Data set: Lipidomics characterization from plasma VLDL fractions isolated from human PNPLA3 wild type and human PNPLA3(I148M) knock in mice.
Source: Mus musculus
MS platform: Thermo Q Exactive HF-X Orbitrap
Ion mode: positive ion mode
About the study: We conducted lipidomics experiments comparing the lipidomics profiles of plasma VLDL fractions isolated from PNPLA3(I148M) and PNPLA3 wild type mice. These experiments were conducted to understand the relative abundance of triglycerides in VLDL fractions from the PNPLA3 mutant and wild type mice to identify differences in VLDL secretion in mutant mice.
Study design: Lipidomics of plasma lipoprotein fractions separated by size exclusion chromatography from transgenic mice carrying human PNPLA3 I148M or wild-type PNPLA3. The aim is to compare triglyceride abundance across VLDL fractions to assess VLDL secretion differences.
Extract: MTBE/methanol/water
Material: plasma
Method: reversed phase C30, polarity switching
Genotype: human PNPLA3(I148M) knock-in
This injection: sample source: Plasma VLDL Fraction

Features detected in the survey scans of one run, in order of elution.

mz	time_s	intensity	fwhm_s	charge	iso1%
293.2085	1470	1.4e5	10	-	-
323.2441	1470	1.2e5	6	-	-
312.2025	1470	1.2e5	13	-	-
757.6935	1471	1.9e5	51	-	-
341.1570	1472	2.1e5	77	-	-
301.1264	1472	1.9e5	46	-	-
452.3584	1472	1.9e5	25	-	-
214.1802	1472	1.6e5	22	-	-
378.3211	1472	1.6e5	8	-	-
509.4751	1473	2.1e5	10	-	-
304.1213	1473	2.0e5	59	-	-
533.5411	1473	1.9e5	48	-	-
224.9461	1473	1.8e5	17	-	-
249.1332	1473	1.6e5	24	-	-
258.1562	1474	1.8e5	92	-	-
252.1452	1474	1.8e5	14	-	-
204.1240	1474	1.7e5	6	-	-
257.1361	1474	1.6e5	14	-	-
798.7204	1474	1.6e5	6	-	-
295.1514	1474	1.5e5	15	-	-
335.9782	1475	1.5e5	6	-	-
938.0093	1476	2.1e5	12	-	-
257.1145	1476	1.5e5	8	-	-
240.1531	1477	1.6e5	18	-	-
475.3936	1477	1.5e5	7	-	-
1072.0630	1477	2.1e5	42	-	-
547.2891	1477	1.8e5	14	-	-
430.3645	1477	1.7e5	13	-	-
686.4398	1477	1.7e5	12	-	-
217.1198	1477	1.6e5	24	-	-
212.1953	1477	1.4e5	6	-	-
859.7613	1477	1.4e5	4	-	-
231.1202	1478	2.8e5	151	-	-
357.1520	1478	1.6e5	11	-	-
440.3141	1478	1.6e5	24	-	-
341.2300	1478	1.5e5	38	-	-
791.6904	1478	1.5e5	10	-	-
429.3192	1478	1.4e5	11	-	-
211.0967	1478	1.4e5	5	-	-
740.5782	1479	2.8e5	137	-	-
340.3324	1479	2.1e5	148	-	-
353.2296	1479	1.3e5	10	-	-
354.2850	1479	1.2e5	6	-	-
685.4365	1480	3.2e5	147	-	-
743.6783	1480	1.9e5	7	-	-
365.1924	1480	1.8e5	39	-	-
332.1492	1480	1.8e5	10	-	-
257.1360	1480	1.7e5	6	-	-
577.5699	1480	1.6e5	24	-	-
222.1715	1480	1.5e5	15	-	-
216.1457	1480	1.4e5	8	-	-
361.2330	1480	1.3e5	10	-	-
1127.1247	1481	2.9e5	132	-	-
1155.1558	1481	2.1e5	24	-	-
220.1058	1481	1.9e5	17	-	-
335.2190	1481	1.9e5	14	-	-
571.4620	1481	1.9e5	15	-	-
224.1500	1481	1.8e5	16	-	-
235.1179	1481	1.8e5	31	-	-
235.1917	1481	1.7e5	26	-	-
1183.1879	1481	1.7e5	7	-	-
263.1867	1481	1.6e5	17	-	-
272.1857	1481	1.6e5	15	-	-
311.2080	1481	1.4e5	17	-	-
522.5092	1481	1.4e5	6	-	-
270.1426	1482	2.2e5	72	-	-
667.6628	1482	1.8e5	28	-	-
261.1963	1482	1.7e5	24	-	-
259.1520	1482	1.5e5	10	-	-
446.3423	1482	1.3e5	16	-	-
214.2166	1483	1.8e5	44	-	-
279.1580	1483	1.8e5	8	-	-
216.1595	1483	1.6e5	4	-	-
381.1496	1484	3.2e5	217	-	-
563.5340	1484	1.5e5	14	-	-
225.2074	1484	1.4e5	15	-	-
241.1296	1484	2.7e5	231	-	-
224.1587	1484	1.2e5	7	-	-
219.1452	1485	3.1e5	155	-	-
425.2874	1485	2.2e5	45	-	-
255.2180	1485	1.9e5	150	-	-
263.1115	1485	1.6e5	23	-	-
245.1609	1485	1.2e5	5	-	-
229.1993	1486	3.5e5	398	-	-
419.3152	1486	2.0e5	34	-	-
1128.1264	1486	1.9e5	18	-	-
367.1710	1486	1.6e5	11	-	-
311.2559	1487	1.9e5	35	-	-
859.7619	1487	1.9e5	10	-	-
309.1536	1488	1.7e5	8	-	-
381.3408	1488	1.6e5	9	-	-
393.2978	1488	1.3e5	9	-	-
1021.1017	1489	3.6e5	151	-	-
293.1722	1489	2.4e5	24	-	-
261.0659	1489	2.2e5	93	-	-
453.3255	1489	1.8e5	37	-	-
830.7108	1490	1.8e5	5	-	-
408.3327	1490	1.7e5	13	-	-
969.8896	1490	1.6e5	5	-	-
1072.0636	1490	1.6e5	9	-	-
686.4396	1490	1.5e5	8	-	-
251.1254	1491	1.8e5	51	-	-
740.7018	1491	1.7e5	45	-	-
353.2296	1491	1.5e5	12	-	-
787.6879	1492	2.4e5	38	-	-
593.5689	1492	1.6e5	10	-	-
339.2505	1492	1.4e5	12	-	-
339.2140	1492	2.2e5	21	-	-
537.5065	1492	1.7e5	7	-	-
752.6363	1492	1.4e5	8	-	-
938.0108	1492	1.4e5	10	-	-
735.6387	1493	2.2e5	10	-	-
483.2722	1493	2.2e5	145	-	-
321.2647	1493	1.4e5	11	-	-
365.1553	1493	1.4e5	18	-	-
216.1458	1493	1.4e5	17	-	-
384.3474	1494	1.9e5	44	-	-
224.1501	1494	1.8e5	24	-	-
281.2336	1494	1.7e5	20	-	-
522.5089	1494	1.5e5	10	-	-
549.4819	1494	1.4e5	10	-	-
338.2177	1495	2.0e5	33	-	-
293.2089	1495	1.7e5	15	-	-
815.7180	1495	1.5e5	13	-	-
726.6117	1496	3.3e5	145	-	-
547.2891	1496	2.3e5	23	-	-
477.4787	1497	2.0e5	37	-	-
1044.0332	1497	1.8e5	24	-	-
310.1125	1497	1.4e5	12	-	-
321.2037	1498	1.2e5	7	-	-
365.1925	1498	1.8e5	10	-	-
305.1575	1498	1.6e5	9	-	-
252.1088	1498	1.3e5	10	-	-
229.1049	1499	2.1e5	8	-	-
452.3584	1499	1.9e5	19	-	-
204.1241	1500	1.6e5	17	-	-
767.7198	1500	1.6e5	7	-	-
222.1714	1500	1.5e5	8	-	-
364.3422	1501	3.4e5	21	-	-
263.1867	1501	1.9e5	13	-	-
1182.1846	1501	1.8e5	21	-	-
791.6903	1501	1.6e5	13	-	-
230.1753	1501	1.4e5	12	-	-
327.3005	1501	1.3e5	6	-	-
248.1243	1502	2.4e5	231	-	-
214.1803	1502	1.9e5	25	-	-
378.3209	1502	1.5e5	11	-	-
309.1535	1502	1.4e5	11	-	-
295.1515	1502	1.3e5	5	-	-
357.1885	1503	1.3e5	6	-	-
243.0195	1503	1.3e5	5	-	-
990.8666	1504	2.2e5	30	-	-
430.3645	1504	1.9e5	29	-	-
311.2079	1504	1.6e5	7	-	-
686.4401	1504	1.5e5	5	-	-
205.0750	1504	1.4e5	5	-	-
356.2854	1505	2.4e5	149	-	-
744.6750	1505	2.3e5	22	-	-
542.4270	1505	2.2e5	103	-	-
367.1713	1505	1.7e5	9	-	-
303.2541	1505	1.4e5	9	-	-
302.2337	1505	1.3e5	7	-	-
537.5057	1505	1.8e5	12	-	-
301.1265	1505	1.7e5	18	-	-
278.2690	1505	1.7e5	10	-	-
432.2385	1505	1.6e5	26	-	-
264.1811	1505	1.6e5	3	-	-
496.3852	1505	1.5e5	10	-	-
327.2394	1505	1.3e5	6	-	-
201.1599	1506	3.3e5	225	-	-
309.1305	1506	2.5e5	153	-	-
1072.0622	1506	2.1e5	16	-	-
275.1467	1506	2.0e5	12	-	-
267.1436	1506	2.0e5	28	-	-
969.8910	1506	1.9e5	12	-	-
294.1554	1506	1.8e5	24	-	-
263.0817	1506	1.8e5	21	-	-
212.1396	1506	1.7e5	5	-	-
475.3935	1506	1.7e5	35	-	-
420.3322	1506	1.7e5	37	-	-
354.2851	1506	1.5e5	7	-	-
349.2346	1506	1.5e5	7	-	-
1022.1035	1507	2.6e5	151	-	-
518.2602	1507	2.0e5	74	-	-
686.6565	1507	1.8e5	11	-	-
908.9742	1507	1.7e5	19	-	-
859.7615	1507	1.6e5	9	-	-
421.3520	1508	2.2e5	94	-	-
769.6936	1508	2.0e5	17	-	-
533.5412	1508	2.0e5	18	-	-
815.7177	1508	1.8e5	12	-	-
1015.0001	1508	1.6e5	7	-	-
494.4773	1508	1.4e5	11	-	-
499.4038	1509	1.3e5	7	-	-
1077.1624	1510	2.4e5	61	-	-
1100.0943	1510	2.0e5	15	-	-
286.2377	1510	2.0e5	54	-	-
332.1491	1510	1.9e5	20	-	-
791.6907	1510	1.7e5	7	-	-
1050.1344	1510	1.6e5	11	-	-
730.6578	1510	1.6e5	11	-	-
938.0095	1510	1.5e5	5	-	-
230.1753	1510	1.4e5	10	-	-
669.6290	1511	1.4e5	8	-	-
341.1118	1512	2.3e5	96	-	-
765.7202	1512	2.1e5	22	-	-
549.4818	1512	1.7e5	14	-	-
798.7216	1512	1.6e5	11	-	-
245.1362	1512	2.4e5	52	-	-
469.3935	1512	1.7e5	17	-	-
273.1310	1512	1.7e5	12	-	-
313.1168	1513	2.9e5	246	-	-
369.2979	1513	2.7e5	148	-	-
787.6875	1513	2.2e5	10	-	-
667.6631	1513	1.7e5	5	-	-
659.6043	1514	2.4e5	238	-	-
875.7568	1514	1.9e5	28	-	-
1078.1673	1514	1.7e5	7	-	-
214.1803	1514	1.4e5	8	-	-
705.5911	1515	2.6e5	145	-	-
571.4618	1515	2.2e5	24	-	-
542.4271	1515	1.9e5	5	-	-
204.1596	1515	1.7e5	5	-	-
327.2393	1515	1.2e5	4	-	-
408.3322	1515	1.2e5	6	-	-
830.7106	1516	1.8e5	8	-	-
211.1442	1516	1.6e5	6	-	-
248.1121	1518	2.5e5	133	-	-
343.2461	1518	2.2e5	5	-	-
240.1707	1518	2.1e5	63	-	-
373.1833	1518	2.1e5	63	-	-
320.1466	1518	1.6e5	7	-	-
276.1569	1519	2.8e5	10	-	-
251.1254	1519	2.4e5	4	-	-
248.1869	1519	2.4e5	111	-	-
210.1603	1519	3.6e5	13	-	-
385.2928	1519	3.5e5	10	-	-
331.2093	1519	3.1e5	19	-	-
311.2079	1519	3.0e5	5	-	-
457.2775	1519	2.9e5	11	-	-
241.0697	1519	2.8e5	14	-	-
297.1923	1519	2.6e5	12	-	-
281.1596	1519	2.6e5	71	-	-
293.2699	1519	2.5e5	210	-	-
316.1729	1519	2.3e5	4	-	-
429.3189	1519	2.2e5	10	-	-
305.1574	1519	2.2e5	6	-	-
321.2646	1519	2.1e5	16	-	-
343.2344	1519	2.0e5	7	-	-
249.1340	1520	3.8e5	16	-	-
243.1453	1520	3.6e5	118	-	-
330.1884	1520	3.2e5	7	-	-
212.1758	1520	3.1e5	6	-	-
309.2280	1520	3.1e5	73	-	-
413.3241	1520	3.0e5	6	-	-
307.2130	1520	3.0e5	5	-	-
343.2091	1520	2.6e5	4	-	-
322.1624	1520	2.6e5	11	-	-
257.1145	1520	2.4e5	7	-	-
279.1441	1520	2.4e5	197	-	-
284.1718	1520	2.3e5	7	-	-
263.2231	1520	2.1e5	8	-	-
369.2611	1520	2.1e5	14	-	-
257.0705	1520	2.1e5	6	-	-
204.1242	1520	2.0e5	18	-	-
294.1554	1520	1.9e5	7	-	-
242.1249	1520	1.7e5	8	-	-
296.1331	1521	3.7e5	7	-	-
249.2074	1521	3.3e5	12	-	-
381.2242	1521	3.2e5	9	-	-
220.9347	1521	3.2e5	8	-	-
277.1659	1521	3.1e5	11	-	-
293.1973	1521	3.1e5	12	-	-
307.1764	1521	2.8e5	4	-	-
307.2492	1521	2.7e5	21	-	-
291.1814	1521	2.6e5	8	-	-
265.1323	1521	2.6e5	9	-	-
327.2139	1521	2.5e5	27	-	-
256.1405	1521	2.5e5	13	-	-
264.1817	1521	2.5e5	22	-	-
271.1766	1521	2.5e5	48	-	-
369.2247	1521	2.3e5	12	-	-
289.2387	1521	2.2e5	21	-	-
292.2132	1521	2.0e5	11	-	-
347.1938	1521	1.8e5	4	-	-
274.1509	1522	3.8e5	9	-	-
289.1166	1522	3.8e5	31	-	-
349.1981	1522	3.7e5	12	-	-
267.1566	1522	3.6e5	14	-	-
250.1297	1522	3.5e5	11	-	-
354.1878	1522	3.5e5	8	-	-
266.1236	1522	3.4e5	10	-	-
276.1453	1522	3.4e5	8	-	-
401.2263	1522	3.4e5	6	-	-
321.2397	1522	3.3e5	26	-	-
384.1991	1522	3.3e5	5	-	-
282.1925	1522	3.2e5	13	-	-
335.1822	1522	3.2e5	10	-	-
220.1195	1522	3.1e5	11	-	-
340.1727	1522	3.1e5	7	-	-
255.1450	1522	3.0e5	15	-	-
278.1975	1522	3.0e5	6	-	-
282.1175	1522	3.0e5	205	-	-
335.1442	1522	2.9e5	9	-	-
277.2023	1522	2.9e5	27	-	-
377.2046	1522	2.6e5	12	-	-
250.1662	1522	2.5e5	20	-	-
263.1492	1522	2.5e5	252	-	-
238.1299	1522	2.5e5	8	-	-
285.1922	1522	2.5e5	18	-	-
359.2916	1522	2.5e5	5	-	-
407.2151	1522	2.4e5	8	-	-
342.1876	1522	2.4e5	7	-	-
212.1145	1522	2.3e5	9	-	-
324.1779	1522	2.3e5	12	-	-
265.1409	1522	2.2e5	15	-	-
257.0906	1522	2.2e5	13	-	-
303.2542	1522	2.1e5	14	-	-
285.1555	1522	2.1e5	13	-	-
383.2155	1522	2.0e5	11	-	-
264.1452	1522	2.0e5	8	-	-
381.2607	1522	2.0e5	16	-	-
252.1088	1522	1.9e5	15	-	-
278.1604	1522	1.7e5	46	-	-
371.2156	1522	1.6e5	5	-	-
261.1710	1523	3.6e5	8	-	-
352.2090	1523	3.5e5	10	-	-
295.1511	1523	3.4e5	9	-	-
372.1991	1523	3.4e5	6	-	-
319.1877	1523	3.4e5	13	-	-
266.1611	1523	3.4e5	7	-	-
469.2523	1523	3.3e5	4	-	-
213.2074	1523	3.3e5	12	-	-
336.1778	1523	3.2e5	8	-	-
266.1974	1523	3.2e5	23	-	-
233.1398	1523	3.1e5	12	-	-
210.1351	1523	3.1e5	11	-	-
204.9572	1523	3.1e5	5	-	-
423.2096	1523	3.0e5	4	-	-
349.2097	1523	2.9e5	7	-	-
272.1354	1523	2.8e5	9	-	-
262.1295	1523	2.7e5	5	-	-
347.2188	1523	2.4e5	12	-	-
373.3075	1523	2.3e5	13	-	-
363.2136	1523	2.3e5	8	-	-
305.1972	1523	2.3e5	13	-	-
340.2090	1523	2.1e5	10	-	-
396.1990	1523	2.1e5	7	-	-
349.1605	1523	2.0e5	3	-	-
397.2311	1523	2.0e5	6	-	-
346.1619	1523	2.0e5	4	-	-
289.2022	1523	1.8e5	20	-	-
205.0751	1524	3.8e5	10	-	-
345.2399	1524	3.5e5	13	-	-
411.2101	1524	3.3e5	6	-	-
357.1882	1524	3.1e5	7	-	-
338.1935	1524	3.1e5	8	-	-
393.1992	1524	3.0e5	7	-	-
263.1616	1524	3.0e5	10	-	-
322.1983	1524	3.0e5	11	-	-
308.1829	1524	3.0e5	10	-	-
365.2295	1524	3.0e5	14	-	-
393.2361	1524	2.9e5	4	-	-
309.2397	1524	2.9e5	24	-	-
283.1512	1524	2.8e5	8	-	-
451.2033	1524	2.8e5	3	-	-
291.2180	1524	2.7e5	24	-	-
301.1873	1524	2.7e5	12	-	-
273.0856	1524	2.6e5	11	-	-
350.1935	1524	2.6e5	9	-	-
363.2504	1524	2.5e5	15	-	-
232.1547	1524	2.5e5	105	-	-
421.2308	1524	2.5e5	7	-	-
366.2250	1524	2.4e5	5	-	-
465.2192	1524	2.4e5	5	-	-
317.1937	1524	2.4e5	20	-	-
365.1553	1524	2.4e5	8	-	-
247.1918	1524	2.4e5	13	-	-
377.2294	1524	2.3e5	10	-	-
453.2575	1524	2.3e5	6	-	-
317.2086	1524	2.2e5	15	-	-
275.1866	1524	2.1e5	22	-	-
213.0048	1524	2.0e5	6	-	-
333.1662	1524	2.0e5	6	-	-
340.9319	1524	1.7e5	4	-	-
352.1723	1524	1.7e5	5	-	-
381.2362	1525	3.7e5	8	-	-
412.3185	1525	3.5e5	8	-	-
291.1928	1525	2.8e5	18	-	-
403.3182	1525	2.7e5	12	-	-
271.2128	1525	1.9e5	10	-	-
233.1761	1526	3.5e5	13	-	-
280.0968	1526	3.4e5	153	-	-
242.1726	1526	3.3e5	11	-	-
307.2240	1526	3.1e5	34	-	-
305.1718	1526	2.8e5	15	-	-
232.1205	1526	2.5e5	8	-	-
305.2448	1526	2.3e5	18	-	-
317.2447	1526	2.2e5	9	-	-
303.1929	1526	2.1e5	9	-	-
